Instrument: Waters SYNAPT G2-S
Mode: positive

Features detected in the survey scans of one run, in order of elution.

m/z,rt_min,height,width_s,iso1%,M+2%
243.138,6.57,1.3e3,62,-,-
577.333,6.57,1.3e3,41,-,-
273.185,6.57,1.2e3,38,-,-
565.369,6.57,9.1e2,50,-,-
109.101,6.63,4.3e3,50,-,-
425.178,6.63,4.3e3,21,-,-
437.177,6.63,4.0e3,34,-,-
245.153,6.63,3.3e3,34,-,-
217.032,6.63,3.1e3,50,-,-
247.169,6.63,2.4e3,67,-,-
315.195,6.63,2.1e3,24,-,-
261.147,6.63,2.1e3,63,-,-
265.142,6.63,2.0e3,79,-,-
249.147,6.63,2.0e3,45,-,-
333.205,6.63,1.9e3,24,-,-
347.183,6.63,1.6e3,66,-,-
353.247,6.63,1.3e3,21,-,-
263.163,6.71,3.8e3,45,-,-
339.178,6.71,2.8e3,62,-,-
215.106,6.71,2.7e3,50,-,-
547.358,6.71,2.4e3,29,-,-
463.192,6.71,2.3e3,33,-,-
429.208,6.71,1.8e3,33,-,-
177.164,6.71,1.4e3,38,-,-
555.276,6.71,1.2e3,21,-,-
423.198,6.71,1.1e3,21,-,-
483.219,6.77,4.0e3,24,-,-
373.198,6.77,3.2e3,21,-,-
289.178,6.77,3.0e3,29,-,-
259.131,6.77,2.6e3,79,-,-
401.213,6.77,2.2e3,41,-,-
307.189,6.77,2.1e3,62,-,-
277.177,6.77,2.1e3,33,-,-
193.122,6.77,2.1e3,96,-,-
407.203,6.77,1.9e3,58,-,-
461.175,6.77,1.9e3,29,-,-
271.169,6.77,1.7e3,29,-,-
319.226,6.77,1.7e3,53,-,-
277.141,6.83,4.6e3,33,-,-
213.146,6.83,3.9e3,24,-,-
289.216,6.83,3.5e3,29,-,-
443.187,6.83,2.0e3,24,-,-
421.218,6.83,1.4e3,29,-,-
379.245,6.83,1.2e3,29,-,-
361.199,6.83,1.1e3,33,-,-
231.174,6.83,1.0e3,38,-,-
487.229,6.91,4.8e3,16,-,-
589.184,6.91,4.7e3,21,-,-
333.168,6.91,3.9e3,29,-,-
251.201,6.91,3.9e3,17,-,-
319.189,6.91,3.7e3,17,-,-
301.179,6.91,3.6e3,17,-,-
249.184,6.91,3.1e3,29,-,-
409.219,6.91,2.9e3,55,-,-
509.234,6.91,2.8e3,33,-,-
561.338,6.91,2.2e3,41,-,-
191.179,6.91,2.1e3,45,-,-
507.214,6.91,1.8e3,29,-,-
495.220,6.91,1.8e3,74,-,-
533.233,6.97,4.1e3,26,-,-
349.199,6.97,3.2e3,38,-,-
375.213,6.97,2.7e3,33,-,-
648.334,6.97,2.1e3,46,-,-
417.223,6.97,1.4e3,50,-,-
543.328,6.97,1.3e3,33,-,-
331.150,6.97,1.2e3,29,-,-
545.343,6.97,1.0e3,45,-,-
453.244,6.97,9.3e2,34,-,-
207.174,7.06,4.4e3,24,-,-
261.110,7.06,3.8e3,26,-,-
511.249,7.06,3.1e3,50,49,-
300.200,7.06,2.9e3,26,-,-
213.164,7.06,2.3e3,36,-,-
397.310,7.06,1.6e3,29,-,-
467.262,7.06,1.5e3,46,-,-
335.220,7.06,1.1e3,42,-,-
439.228,7.06,9.9e2,45,-,-
114.066,7.06,8.0e2,41,-,-
609.361,7.12,4.6e3,26,-,-
631.344,7.12,4.6e3,21,-,-
303.158,7.12,4.4e3,26,-,-
519.217,7.12,2.3e3,38,-,-
283.170,7.12,1.7e3,33,-,-
523.250,7.12,1.4e3,41,-,-
479.261,7.12,1.3e3,34,-,-
481.238,7.12,1.3e3,26,-,-
379.209,7.12,9.5e2,45,-,-
217.195,7.12,7.1e2,37,-,-
413.266,7.20,4.6e3,37,28,-
339.267,7.20,4.5e3,24,-,-
215.143,7.20,4.3e3,21,-,-
436.080,7.20,2.6e3,12,41,-
533.310,7.20,1.1e3,21,-,-
329.172,7.20,8.3e2,34,-,-
377.229,7.26,3.9e3,46,-,-
821.250,7.26,3.9e3,17,-,-
419.240,7.26,3.5e3,34,-,-
439.088,7.26,3.3e3,21,-,-
467.223,7.26,3.2e3,34,-,-
260.094,7.26,3.2e3,21,-,-
267.193,7.26,2.9e3,21,-,-
251.102,7.26,2.5e3,37,-,-
483.255,7.26,1.3e3,29,-,-
243.211,7.26,1.2e3,46,-,-
337.199,7.26,6.4e2,32,-,-
443.107,7.32,1.9e3,21,-,-
339.177,7.32,1.3e3,20,-,-
481.276,7.32,1.1e3,37,-,-
515.316,7.32,9.8e2,46,-,-
249.147,7.32,7.9e2,25,-,-
495.255,7.40,3.3e3,25,-,-
517.237,7.40,2.5e3,29,-,-
335.183,7.40,7.2e2,28,-,-
469.274,7.40,6.6e2,21,-,-
293.209,7.40,6.2e2,48,-,-
195.913,7.40,5.4e2,25,-,-
345.204,7.40,5.2e2,56,-,-
469.238,7.46,4.0e3,37,-,-
395.166,7.46,3.6e3,13,-,-
249.185,7.46,3.4e3,21,-,-
419.203,7.46,2.5e3,25,29,-
464.280,7.46,1.6e3,20,45,-
559.248,7.46,1.4e3,17,-,-
140.069,7.46,1.1e3,25,-,-
419.165,7.46,9.0e2,21,-,-
125.986,7.46,6.6e2,49,-,-
555.275,7.46,5.1e2,17,-,-
495.293,7.46,4.3e2,28,-,-
507.254,7.54,1.3e3,17,-,-
427.232,7.54,5.5e2,17,-,-
201.956,7.54,3.8e2,45,-,-
221.158,7.54,3.5e2,41,-,-
493.275,7.60,4.8e3,17,37,-
414.299,7.60,4.6e3,20,-,-
449.250,7.60,3.9e3,20,22,-
237.149,7.60,3.5e3,28,-,-
397.182,7.60,3.3e3,17,-,-
405.223,7.60,2.4e3,12,-,-
497.269,7.60,1.1e3,28,-,-
149.023,7.60,8.8e2,25,-,-
233.153,7.60,7.7e2,24,-,-
261.149,7.60,5.5e2,25,-,-
433.182,7.68,2.1e3,15,-,-
518.238,7.68,1.3e3,20,-,-
497.233,7.68,1.0e3,45,-,-
171.121,7.68,2.6e2,25,-,-
423.198,7.73,3.5e3,20,-,-
367.209,7.79,2.0e3,15,-,-
505.277,7.79,1.6e3,36,-,-
205.123,7.79,1.0e3,16,-,-
535.286,7.79,5.4e2,28,-,-
407.201,7.79,4.9e2,28,-,-
567.204,7.79,3.3e2,40,-,-
350.254,7.87,2.3e3,25,17,-
329.228,7.87,1.2e3,13,-,-
507.288,7.87,6.7e2,13,-,-
259.167,7.93,2.5e3,20,-,-
219.174,7.93,2.5e3,16,-,-
423.232,7.93,5.8e2,36,-,-
141.958,7.93,3.1e2,35,-,-
311.219,7.93,2.6e2,25,-,-
235.168,8.01,4.2e2,48,-,-
186.185,8.01,3.2e2,20,-,-
489.194,8.01,2.2e2,28,-,-
105.070,8.07,2.6e3,20,-,-
255.211,8.07,1.9e3,16,-,-
337.235,8.07,1.8e3,16,-,-
239.162,8.07,1.1e3,12,-,-
281.075,8.07,5.7e2,20,-,-
280.096,8.07,3.4e2,40,-,-
158.096,8.07,3.3e2,44,-,-
401.153,8.07,2.9e2,36,-,-
291.194,8.07,2.6e2,48,-,-
307.187,8.15,1.6e3,15,-,-
194.118,8.15,7.8e2,69,-,-
102.954,8.15,6.6e2,106,-,-
215.889,8.15,4.2e2,89,-,-
182.962,8.15,2.8e2,93,-,-
385.178,8.20,9.0e2,36,-,-
117.960,8.20,8.8e2,106,-,-
126.960,8.20,8.5e2,108,-,-
132.056,8.20,5.1e2,96,-,-
116.972,8.20,4.1e2,89,-,-
133.975,8.20,3.4e2,84,-,-
145.982,8.20,1.6e2,23,-,-
286.310,8.26,9.8e2,20,-,-
367.245,8.26,6.3e2,16,-,-
268.298,8.26,3.4e2,15,-,-
137.965,8.26,3.4e2,80,-,-
493.225,8.26,3.3e2,31,-,-
134.069,8.26,2.2e2,40,-,-
141.984,8.34,2.6e3,109,9,-
241.177,8.34,2.2e3,13,-,-
162.104,8.34,3.5e2,12,-,-
100.957,8.40,3.3e3,109,-,-
315.194,8.40,1.5e3,28,-,-
436.343,8.40,9.0e2,31,-,-
100.510,8.40,6.1e2,84,-,-
243.884,8.40,4.4e2,141,-,-
138.981,8.40,2.9e2,56,-,-
329.205,8.40,2.7e2,36,-,-
115.964,8.48,2.4e3,116,-,-
119.957,8.48,2.4e2,43,-,-
332.096,8.48,2.4e2,31,-,-
235.206,8.53,4.1e2,121,-,-
314.234,8.53,2.9e2,31,-,-
167.987,8.53,2.6e2,28,-,-
204.139,8.53,2.5e2,40,-,-
110.072,8.53,2.2e2,28,-,-
152.023,8.53,1.9e2,43,-,-
133.063,8.61,1.6e3,145,-,-
261.131,8.61,5.5e2,73,-,-
143.959,8.61,5.4e2,104,-,-
263.198,8.61,4.2e2,31,-,-
166.098,8.61,3.9e2,25,-,-
230.248,8.61,3.6e2,25,-,-
158.976,8.61,1.9e2,40,-,-
335.219,8.67,1.7e3,20,-,-
105.070,8.67,1.1e3,12,-,-
163.075,8.67,1.0e3,32,-,-
379.244,8.67,7.4e2,28,-,-
105.034,8.67,7.1e2,28,-,-
383.309,8.67,6.3e2,16,-,-
257.136,8.67,3.5e2,16,-,-
313.234,8.73,1.5e3,15,-,-
269.208,8.73,1.4e3,23,-,-
350.236,8.73,4.4e2,15,-,-
142.989,8.73,3.7e2,48,-,-
101.964,8.73,3.7e2,84,-,-
146.980,8.73,2.6e2,20,-,-
595.347,8.81,3.3e3,28,-,-
124.965,8.81,2.1e3,91,-,-
317.208,8.81,1.0e3,17,-,-
143.981,8.81,4.2e2,89,-,-
279.194,8.81,4.2e2,28,-,-
757.430,8.86,2.6e3,17,-,-
661.391,8.86,2.4e3,17,-,-
684.408,8.86,1.8e3,17,-,-
149.023,8.86,1.5e3,17,-,-
639.379,8.86,1.0e3,23,-,-
277.214,8.86,7.3e2,32,-,-
365.230,8.86,5.1e2,28,-,-
551.325,8.94,3.9e3,17,-,-
581.327,8.94,1.9e3,25,-,-
625.355,8.94,1.1e3,17,-,-
165.991,8.94,6.4e2,108,-,-
482.812,9.00,1.4e3,20,-,-
140.995,9.00,5.2e2,88,-,-
349.234,9.00,4.3e2,33,-,-
228.232,9.08,3.9e3,15,-,-
771.480,9.08,2.7e3,15,-,-
722.502,9.08,2.0e3,12,-,-
327.250,9.08,1.6e3,12,-,-
226.159,9.08,1.1e3,15,-,-
399.271,9.08,1.0e3,32,-,-
431.280,9.08,5.5e2,37,-,-
519.327,9.08,3.8e2,40,-,-
751.519,9.08,3.7e2,17,-,-
230.246,9.08,3.6e2,24,-,-
145.955,9.08,2.8e2,91,-,-
550.430,9.14,1.7e3,24,40,-
345.238,9.14,1.6e3,20,-,-
707.487,9.14,8.4e2,17,-,-
174.090,9.14,4.3e2,177,-,-
363.250,9.20,2.9e3,20,-,-
619.437,9.20,2.2e3,15,-,-
350.265,9.20,1.8e3,24,16,-
321.241,9.20,8.0e2,28,-,-
366.242,9.20,7.2e2,20,-,-
104.071,9.20,4.1e2,77,-,-
343.131,9.28,3.4e3,25,19,-
311.126,9.28,2.7e3,20,-,-
399.212,9.28,1.0e3,20,-,-
766.530,9.28,8.2e2,20,-,-
181.072,9.28,5.4e2,146,-,-
532.387,9.28,4.9e2,28,-,-
193.132,9.28,4.1e2,193,-,-
242.848,9.28,3.4e2,28,-,-
359.104,9.34,1.5e3,28,-,-
575.410,9.34,1.2e3,32,-,-
305.245,9.34,1.2e3,40,-,-
327.099,9.34,1.1e3,20,-,-
444.334,9.34,1.0e3,25,-,-
663.458,9.34,5.6e2,32,-,-
413.288,9.34,4.7e2,37,-,-
114.091,9.34,3.9e2,97,-,-
190.135,9.34,2.1e2,17,-,-
443.333,9.42,3.8e3,33,23,-
491.296,9.42,3.5e3,21,-,-
445.292,9.42,3.2e3,12,-,-
313.213,9.42,2.9e3,37,-,-
487.359,9.42,2.6e3,33,23,-
517.368,9.42,7.7e2,33,-,-
305.243,9.42,6.4e2,37,-,-
622.469,9.42,5.4e2,20,-,-
267.077,9.42,4.7e2,57,-,-
375.079,9.42,3.9e2,25,-,-
236.998,9.42,3.9e2,85,-,-
365.104,9.42,3.8e2,41,-,-
192.113,9.42,3.1e2,45,-,-
427.245,9.48,3.4e3,12,-,-
399.307,9.48,3.4e3,28,21,-
545.400,9.48,1.6e3,17,-,-
171.100,9.48,1.4e3,145,-,-
427.133,9.48,1.4e3,57,-,-
251.102,9.48,1.3e3,25,-,-
333.149,9.48,7.2e2,57,-,-
162.113,9.48,5.3e2,81,-,-
239.089,9.48,4.8e2,232,-,-
194.119,9.48,4.8e2,24,-,-
449.197,9.48,4.7e2,80,-,-
267.097,9.48,4.6e2,71,-,-
281.075,9.48,4.5e2,40,-,-
164.930,9.48,4.1e2,45,-,-
391.279,9.48,3.7e2,37,-,-
691.494,9.56,1.4e3,15,-,-
360.243,9.56,1.2e3,88,-,-
664.516,9.56,1.1e3,20,-,-
132.077,9.56,9.9e2,41,-,-
216.836,9.56,9.7e2,73,-,-
443.107,9.56,9.5e2,41,-,-
351.250,9.56,9.1e2,12,-,-
213.146,9.56,7.6e2,101,-,-
591.382,9.56,7.0e2,20,-,-
357.237,9.56,6.0e2,28,-,-
141.066,9.56,5.5e2,37,-,-
301.160,9.56,5.4e2,28,-,-
285.132,9.56,5.4e2,17,-,-
414.272,9.56,4.8e2,61,-,-
195.123,9.56,4.6e2,147,-,-
187.144,9.56,4.2e2,61,-,-
509.200,9.56,4.1e2,40,-,-
427.208,9.56,3.2e2,28,-,-
297.049,9.56,3.1e2,28,-,-
653.284,9.56,2.7e2,33,-,-
256.263,9.61,4.7e3,20,-,-
371.255,9.61,2.7e3,24,-,-
171.149,9.61,2.1e3,76,17,-
301.075,9.61,1.7e3,132,-,-
427.303,9.61,1.6e3,15,-,-
224.029,9.61,8.9e2,81,-,-
136.048,9.61,8.1e2,76,-,-
339.250,9.61,7.1e2,40,-,-
156.042,9.61,6.6e2,116,-,-
399.250,9.61,5.1e2,57,-,-
160.097,9.61,5.0e2,113,-,-
216.126,9.61,5.0e2,28,-,-
705.131,9.61,4.7e2,69,-,-
136.022,9.61,4.6e2,212,-,-
445.167,9.61,4.5e2,152,-,-
229.119,9.61,4.0e2,57,-,-
401.142,9.61,3.6e2,93,-,-
493.223,9.61,2.8e2,37,-,-
709.321,9.61,2.1e2,37,-,-
337.235,9.67,4.4e3,15,-,-
187.126,9.67,1.5e3,88,-,-
207.111,9.67,1.0e3,112,-,-
220.112,9.67,9.3e2,73,-,-
353.208,9.67,9.2e2,24,-,-
236.168,9.67,8.6e2,93,-,-
185.115,9.67,7.3e2,153,-,-
305.156,9.67,5.9e2,97,-,-
165.102,9.67,3.9e2,73,-,-
515.347,9.67,3.8e2,15,-,-
361.237,9.67,3.2e2,28,-,-
393.294,9.67,2.8e2,25,-,-
114.066,9.75,2.0e3,70,-,-
184.889,9.75,1.7e3,65,-,-
200.863,9.75,1.4e3,73,-,-
282.279,9.75,1.4e3,17,-,-
182.058,9.75,1.2e3,232,-,-
199.181,9.75,1.1e3,200,-,-
213.110,9.75,1.1e3,232,-,-
471.328,9.75,8.3e2,20,-,-
137.071,9.75,7.8e2,61,-,-
152.022,9.75,6.6e2,93,-,-
189.113,9.75,6.4e2,65,-,-
216.923,9.75,5.5e2,41,-,-
285.204,9.75,5.0e2,23,-,-
705.512,9.75,4.9e2,28,-,-
289.153,9.75,4.2e2,85,-,-
133.076,9.75,3.5e2,101,-,-
359.201,9.75,3.5e2,57,-,-
274.098,9.75,3.5e2,115,-,-
167.084,9.75,3.3e2,52,-,-
352.898,9.75,3.3e2,45,-,-
368.776,9.75,3.2e2,32,-,-
143.959,9.75,3.1e2,41,-,-
135.003,9.75,3.0e2,21,-,-
164.081,9.75,2.4e2,32,-,-
282.221,9.81,3.9e3,16,-,-
173.079,9.81,3.9e3,247,-,-
250.178,9.81,2.0e3,23,-,-
270.279,9.81,1.1e3,16,-,-
353.266,9.81,1.0e3,12,-,-
229.155,9.81,6.9e2,56,-,-
157.084,9.81,4.2e2,84,-,-
258.279,9.81,3.9e2,89,-,-
383.317,9.81,3.0e2,20,-,-
587.247,9.81,2.8e2,23,-,-
